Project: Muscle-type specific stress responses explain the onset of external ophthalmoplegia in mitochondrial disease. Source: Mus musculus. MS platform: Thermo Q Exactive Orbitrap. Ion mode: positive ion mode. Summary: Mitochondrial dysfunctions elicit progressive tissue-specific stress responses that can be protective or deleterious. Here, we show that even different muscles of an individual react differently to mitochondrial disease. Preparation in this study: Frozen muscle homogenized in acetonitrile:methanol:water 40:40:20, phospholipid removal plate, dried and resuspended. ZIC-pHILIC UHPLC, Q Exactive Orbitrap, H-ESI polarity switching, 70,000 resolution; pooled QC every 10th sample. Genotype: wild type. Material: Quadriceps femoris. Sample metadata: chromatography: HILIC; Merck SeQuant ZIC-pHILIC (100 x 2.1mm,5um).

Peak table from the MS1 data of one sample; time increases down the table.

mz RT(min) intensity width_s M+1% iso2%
82.053 7.06 2.3e6 95 - -
150.052 7.06 9.3e5 7 - -
181.010 7.06 4.6e5 16 - -
375.052 7.06 4.1e5 20 - -
148.043 7.06 3.5e5 17 - -
103.050 7.06 3.0e5 13 - -
249.146 7.06 2.5e5 16 - -
186.074 7.08 1.5e6 15 - -
182.102 7.08 8.6e5 16 - -
269.103 7.08 7.2e5 14 - -
194.022 7.08 7.1e5 14 - -
85.028 7.08 6.3e5 13 - -
581.132 7.08 5.4e5 13 - -
309.049 7.08 3.4e5 23 - -
292.067 7.08 3.1e5 19 - -
209.996 7.08 2.6e5 19 - -
326.254 7.08 2.6e5 29 - -
67.271 7.08 1.9e5 14 - -
229.246 7.08 1.7e5 31 - -
332.097 7.10 1.9e6 19 - -
56.050 7.10 9.9e5 15 - -
159.028 7.10 7.4e5 12 - -
119.035 7.10 7.3e5 16 - -
229.145 7.10 7.1e5 13 - -
372.151 7.10 6.3e5 17 - -
134.031 7.10 5.7e5 10 - -
151.055 7.10 5.5e5 12 - -
330.029 7.10 3.3e5 21 - -
480.176 7.10 3.0e5 15 - -
105.037 7.10 2.7e5 8 - -
354.989 7.10 2.7e5 21 - -
166.053 7.10 2.5e5 10 - -
234.015 7.10 2.5e5 20 - -
222.125 7.10 2.1e5 14 - -
59.684 7.10 2.0e5 12 - -
502.158 7.10 1.9e5 16 - -
347.156 7.10 1.6e5 7 - -
62.127 7.10 1.6e5 8 - -
61.011 7.12 1.1e6 14 - -
151.058 7.12 8.9e5 12 - -
59.684 7.12 3.6e5 10 - -
354.078 7.12 2.9e5 21 - -
203.032 7.12 2.5e5 16 - -
214.127 7.12 2.5e5 7 - -
57.034 7.12 2.4e5 9 - -
112.087 7.12 2.4e5 10 - -
214.099 7.12 2.3e5 26 - -
384.143 7.12 1.8e5 10 - -
91.687 7.12 1.6e5 16 - -
270.085 7.14 1.3e6 13 - -
137.053 7.14 1.0e6 10 - -
314.146 7.14 7.3e5 17 - -
87.026 7.14 6.4e5 12 - -
248.136 7.14 5.8e5 14 - -
228.117 7.14 2.8e5 28 - -
196.984 7.14 2.7e5 27 - -
166.096 7.14 2.4e5 14 - -
195.088 7.14 2.4e5 20 - -
165.076 7.14 2.2e5 16 - -
327.008 7.14 2.1e5 31 - -
137.041 7.15 2.4e6 13 - -
329.026 7.15 2.3e6 22 - -
361.146 7.15 4.8e5 13 - -
137.004 7.15 4.2e5 8 - -
202.048 7.15 3.0e5 21 - -
178.072 7.15 3.0e5 16 - -
229.138 7.15 2.5e5 9 - -
55.029 7.15 2.1e5 12 - -
204.128 7.15 1.7e5 5 - -
597.106 7.17 3.3e5 16 - -
407.000 7.17 2.9e5 13 - -
327.141 7.17 2.7e5 8 - -
398.167 7.17 2.4e5 17 - -
249.989 7.17 2.4e5 20 - -
518.132 7.17 2.3e5 16 - -
247.093 7.17 2.1e5 9 - -
342.177 7.17 1.9e5 7 - -
187.058 7.17 1.9e5 8 - -
310.176 7.19 3.5e5 33 - -
270.145 7.19 2.7e5 20 - -
326.160 7.19 2.6e5 15 - -
397.035 7.19 2.4e5 7 - -
142.086 7.19 2.1e5 14 - -
201.087 7.19 1.3e5 8 - -
190.107 7.21 1.3e6 79 - -
176.128 7.21 6.7e5 13 - -
391.026 7.21 6.2e5 19 - -
345.000 7.21 4.1e5 19 - -
175.071 7.21 3.6e5 14 - -
70.065 7.21 3.0e5 14 - -
413.008 7.21 2.4e5 12 - -
218.966 7.21 2.1e5 13 - -
136.043 7.21 2.0e5 8 - -
218.114 7.21 1.9e5 10 - -
114.055 7.21 1.5e5 16 - -
227.114 7.23 2.3e6 29 - -
119.016 7.23 2.8e5 13 - -
272.124 7.23 2.3e5 14 - -
201.123 7.23 2.2e5 10 - -
187.037 7.23 1.6e5 8 - -
366.982 7.25 1.3e5 6 - -
428.982 7.27 2.0e5 12 - -
128.071 7.27 1.8e5 20 - -
296.124 7.27 1.8e5 10 - -
212.958 7.27 1.7e5 8 - -
234.077 7.29 1.4e6 44 10 -
120.066 7.29 1.4e5 14 - -
64.016 7.31 1.9e6 19 - -
239.139 7.31 1.2e6 68 - -
139.058 7.31 8.2e5 3 - -
299.112 7.31 2.0e5 12 - -
123.055 7.33 2.4e6 84 - -
213.123 7.33 1.7e6 45 - -
94.930 7.33 1.6e6 10 - -
146.081 7.33 6.2e5 33 - -
202.180 7.33 6.2e5 54 - -
184.920 7.33 3.9e5 19 - -
174.149 7.33 3.2e5 24 - -
229.140 7.33 2.9e5 20 - -
173.042 7.33 2.6e5 12 - -
183.102 7.33 1.9e5 14 - -
227.070 7.33 1.8e5 9 - -
167.107 7.33 1.4e5 7 - -
473.178 7.35 3.1e5 12 - -
298.097 7.35 1.6e5 37 - -
199.064 7.35 1.3e5 15 - -
146.926 7.37 2.6e5 27 - -
171.028 7.39 7.6e5 12 - -
155.054 7.39 3.4e5 9 - -
133.072 7.39 3.3e5 12 - -
203.139 7.39 1.3e5 13 - -
78.956 7.41 2.6e6 15 - -
249.061 7.41 5.8e5 14 15 -
72.081 7.41 3.6e5 8 - -
189.016 7.41 1.6e5 16 - -
196.170 7.41 1.4e5 21 - -
182.093 7.43 1.9e5 10 - -
229.096 7.43 1.3e5 13 - -
132.081 7.45 5.0e5 13 - -
144.982 7.45 3.6e5 119 - -
176.011 7.45 1.8e5 15 - -
198.185 7.45 1.6e5 44 - -
244.056 7.45 1.4e5 17 - -
265.035 7.47 1.3e6 15 11 7
170.060 7.47 9.5e5 13 - -
159.092 7.47 7.6e5 15 - -
121.040 7.47 7.5e5 7 - -
140.143 7.47 6.9e5 35 15 -
302.991 7.47 5.3e5 15 - -
143.073 7.47 2.4e5 13 - -
409.187 7.47 2.3e5 10 - -
206.095 7.47 2.3e5 12 - -
227.079 7.47 2.2e5 12 - -
160.076 7.47 2.0e5 14 - -
416.185 7.47 2.0e5 13 - -
138.098 7.47 1.9e5 12 - -
142.065 7.47 1.8e5 12 - -
145.084 7.47 1.7e5 15 - -
101.060 7.47 1.4e5 14 - -
245.051 7.47 1.4e5 6 - -
93.057 7.47 1.4e5 10 - -
138.050 7.48 8.0e5 8 - -
138.062 7.48 7.2e5 6 - -
182.048 7.48 3.8e5 14 - -
138.012 7.48 2.0e5 9 - -
144.066 7.48 1.7e5 8 - -
310.140 7.48 1.6e5 16 - -
160.037 7.48 1.5e5 10 - -
93.045 7.48 1.5e5 9 - -
282.013 7.48 1.4e5 10 - -
144.138 7.48 1.3e5 19 - -
243.053 7.50 1.1e6 12 - -
140.047 7.50 3.9e5 12 - -
130.065 7.50 2.9e5 9 - -
117.057 7.50 1.5e5 8 - -
201.052 7.52 2.0e6 10 6 -
146.060 7.52 1.4e6 15 10 -
287.135 7.52 9.8e5 15 17 -
257.124 7.52 8.1e5 20 12 -
298.151 7.52 7.5e5 15 14 -
139.045 7.52 4.1e5 10 - -
287.017 7.52 3.4e5 16 - -
118.065 7.52 3.0e5 15 - -
205.087 7.52 2.8e5 13 - -
283.007 7.52 2.0e5 10 - -
146.980 7.52 1.8e5 40 - -
174.113 7.52 1.7e5 12 - -
140.054 7.54 2.7e6 6 9 -
61.040 7.54 2.3e6 27 - -
144.081 7.54 1.2e6 15 - -
281.009 7.54 1.2e6 14 - -
229.165 7.54 6.4e5 45 - -
223.034 7.54 5.3e5 10 - -
116.102 7.54 3.9e5 6 - -
138.061 7.54 3.9e5 8 - -
162.076 7.54 3.8e5 12 - -
86.060 7.54 3.8e5 77 - -
72.081 7.54 3.4e5 10 - -
261.145 7.54 3.0e5 13 - -
147.077 7.54 2.7e5 15 - -
240.143 7.54 2.4e5 13 - -
124.059 7.54 2.0e5 46 - -
138.013 7.54 1.7e5 5 - -
222.149 7.54 1.5e5 30 - -
126.055 7.54 1.4e5 13 - -
229.134 7.54 1.3e5 8 - -
74.071 7.56 1.2e6 59 - -
231.160 7.56 4.9e5 106 - -
239.008 7.56 4.5e5 12 - -
276.964 7.56 2.5e5 11 - -
100.051 7.56 1.7e5 8 - -
229.062 7.56 1.6e5 27 - -
384.188 7.56 1.3e5 16 - -
286.115 7.58 8.1e5 26 - -
260.990 7.58 2.9e5 12 - -
336.159 7.60 3.7e5 40 - -
318.965 7.60 2.3e5 15 - -
266.866 7.60 1.8e5 28 - -
255.145 7.62 9.6e5 19 - -
200.894 7.62 6.1e5 36 - -
229.170 7.62 3.3e5 55 - -
205.118 7.62 2.2e5 12 - -
236.149 7.62 1.4e5 12 - -
116.099 7.62 1.3e5 15 - -
229.167 7.64 6.9e5 47 - -
122.946 7.64 4.0e5 30 - -
194.048 7.64 1.9e5 20 - -
99.081 7.66 2.0e6 21 - -
82.053 7.66 1.7e6 15 - -
79.990 7.66 4.4e5 14 - -
282.840 7.66 3.6e5 27 - -
80.954 7.66 2.7e5 34 - -
258.108 7.66 2.0e5 16 - -
208.133 7.66 1.6e5 15 - -
246.095 7.68 5.4e5 18 - -
162.113 7.68 4.2e5 27 - -
220.118 7.68 3.0e5 14 - -
180.087 7.68 2.9e5 13 - -
229.139 7.70 2.6e5 36 - -
264.067 7.70 1.9e5 14 - -
300.025 7.70 1.7e5 13 - -
262.069 7.72 2.5e6 16 - -
112.051 7.72 1.1e6 5 - -
284.134 7.72 7.6e5 12 12 -
339.213 7.72 1.9e5 13 - -
326.642 7.72 1.8e5 13 33 -
229.173 7.72 1.7e5 18 - -
116.115 7.72 1.5e5 7 - -
332.134 7.72 1.4e5 11 - -
118.114 7.72 1.4e5 19 - -
116.103 7.74 5.8e5 14 - -
116.111 7.74 4.5e5 20 - -
72.081 7.74 4.1e5 14 - -
118.111 7.74 1.6e5 21 - -
117.113 7.74 1.4e5 6 - -
100.084 7.74 1.4e5 18 - -
116.104 7.76 7.2e5 9 - -
117.104 7.76 3.1e5 15 - -
116.074 7.76 1.7e5 11 - -
224.128 7.78 2.6e6 37 12 -
188.128 7.78 6.4e5 14 - -
188.092 7.78 4.5e5 15 - -
116.103 7.78 4.1e5 18 - -
130.061 7.78 2.4e5 11 - -
186.185 7.78 2.3e5 43 - -
263.072 7.78 2.1e5 18 - -
175.071 7.78 1.8e5 13 - -
305.064 7.78 1.8e5 11 - -
252.999 7.78 1.6e5 26 - -
215.043 7.78 1.6e5 15 - -
182.102 7.78 1.4e5 22 - -
203.032 7.78 1.4e5 6 - -
180.069 7.78 1.4e5 12 - -
177.087 7.80 1.3e6 18 7 -
96.928 7.80 1.3e6 19 - -
295.129 7.80 3.2e5 15 18 -
359.192 7.80 2.2e5 13 - -
245.090 7.80 1.5e5 13 - -
266.075 7.82 9.3e5 13 - -
204.134 7.82 2.7e5 20 - -
228.069 7.82 2.5e5 11 - -
358.270 7.82 2.2e5 14 - -
129.102 7.82 1.9e5 11 - -
212.979 7.84 4.2e5 12 - -
148.097 7.85 2.4e6 11 7 -
173.092 7.85 2.3e6 14 7 -
487.179 7.85 1.8e6 8 22 4
320.005 7.85 1.1e6 13 12 14
59.061 7.85 9.7e5 6 - -
134.118 7.85 9.5e5 33 9 -
127.050 7.85 5.6e5 12 - -
304.031 7.85 4.6e5 14 - -
153.041 7.85 4.1e5 12 - -
394.164 7.85 3.0e5 11 20 -
190.997 7.85 3.0e5 12 - -
455.180 7.85 1.8e5 12 - -
140.878 7.85 1.8e5 23 - -
357.152 7.85 1.7e5 11 - -
266.908 7.87 1.0e6 11 - -
367.144 7.87 9.9e5 15 16 -
228.953 7.87 9.0e5 12 - -
300.192 7.87 5.9e5 25 17 -
178.107 7.87 4.9e5 11 - -
250.934 7.87 4.7e5 11 - -
189.124 7.87 3.0e5 12 - -
265.138 7.87 2.6e5 14 - -
268.907 7.87 2.5e5 13 - -
155.010 7.87 2.3e5 11 - -
201.087 7.87 2.0e5 12 - -
230.951 7.87 1.6e5 13 - -
218.114 7.89 1.1e6 15 12 -
293.161 7.89 2.4e5 30 - -
246.079 7.89 1.8e5 15 - -
230.922 7.89 1.5e5 14 - -
160.043 7.89 1.5e5 14 - -
493.136 7.89 1.3e5 11 - -
150.058 7.91 1.7e5 6 - -
118.079 7.95 1.8e5 16 - -
686.855 7.95 1.7e5 14 52 -
285.156 7.97 8.4e5 13 23 -
281.153 7.97 6.8e5 12 16 -
200.103 7.97 2.9e5 16 - -
256.070 7.97 2.9e5 13 - -
55.054 7.97 1.9e5 5 - -
94.926 7.99 1.4e5 14 - -
78.956 8.01 2.1e6 13 - -
61.040 8.01 1.7e6 7 - -
118.082 8.01 1.0e6 11 - -
79.990 8.01 7.7e5 22 - -
297.156 8.01 3.4e5 20 - -
72.079 8.01 3.0e5 7 - -
686.353 8.01 1.6e5 16 56 -
118.074 8.01 1.5e5 14 - -
118.072 8.01 1.4e5 12 - -
214.091 8.03 1.1e6 80 - -
118.091 8.03 7.3e5 9 - -
160.097 8.03 6.2e5 8 - -
55.055 8.03 3.8e5 5 - -
204.087 8.03 2.5e5 22 - -
118.094 8.03 2.4e5 6 - -
150.058 8.03 2.3e5 8 - -
286.176 8.03 2.2e5 39 - -
80.050 8.03 1.4e5 13 - -
194.085 8.05 2.7e6 16 8 4
114.066 8.05 2.3e6 11 5 -
176.128 8.05 1.3e6 18 - -
143.082 8.05 8.8e5 11 - -
249.964 8.05 8.2e5 12 - -
164.074 8.05 8.2e5 9 - -
193.998 8.05 7.4e5 11 - -
84.911 8.05 6.9e5 74 - -
233.991 8.05 5.1e5 13 - -
147.047 8.05 5.0e5 8 - -
198.124 8.05 4.9e5 12 - -
218.866 8.05 3.2e5 60 - -
320.989 8.05 3.1e5 12 - -
140.878 8.05 2.8e5 35 - -
134.081 8.05 2.7e5 14 - -
260.053 8.05 2.6e5 16 - -
293.954 8.05 2.6e5 11 - -
196.097 8.05 2.5e5 7 - -
56.050 8.05 2.4e5 80 - -
224.821 8.05 2.3e5 29 - -
218.175 8.05 2.0e5 21 - -
178.024 8.05 1.8e5 8 - -
156.042 8.05 1.5e5 15 - -
168.069 8.05 1.3e5 12 - -
119.083 8.07 6.4e5 12 - -
96.081 8.07 3.9e5 11 - -
356.218 8.07 3.1e5 11 - -
331.910 8.07 2.3e5 13 - -
211.119 8.07 1.9e5 19 - -
73.078 8.07 1.9e5 8 - -
251.963 8.07 1.8e5 9 - -
393.910 8.07 1.6e5 12 - -
159.113 8.09 6.5e5 12 - -
262.069 8.11 1.8e6 13 10 8
118.083 8.11 1.4e6 11 - -
138.919 8.11 1.2e6 20 - -
206.102 8.11 8.2e5 11 - -
118.051 8.11 2.8e5 8 - -
329.174 8.11 2.4e5 11 - -
118.094 8.11 2.2e5 8 - -
204.098 8.11 1.9e5 12 - -
220.901 8.11 1.8e5 14 - -
214.099 8.11 1.7e5 14 - -
102.091 8.13 8.9e5 18 - -
244.129 8.13 8.7e5 16 - -
222.020 8.13 7.3e5 10 - -
210.089 8.13 5.5e5 10 - -
288.203 8.13 3.3e5 20 - -
248.124 8.13 3.1e5 21 - -
352.171 8.13 2.7e5 9 - -
261.145 8.13 2.2e5 28 - -
166.053 8.13 1.8e5 12 - -
260.197 8.13 1.7e5 19 - -
247.129 8.13 1.5e5 14 - -
119.093 8.13 1.4e5 7 - -
260.858 8.15 4.2e5 55 - -
259.976 8.15 2.8e5 10 - -
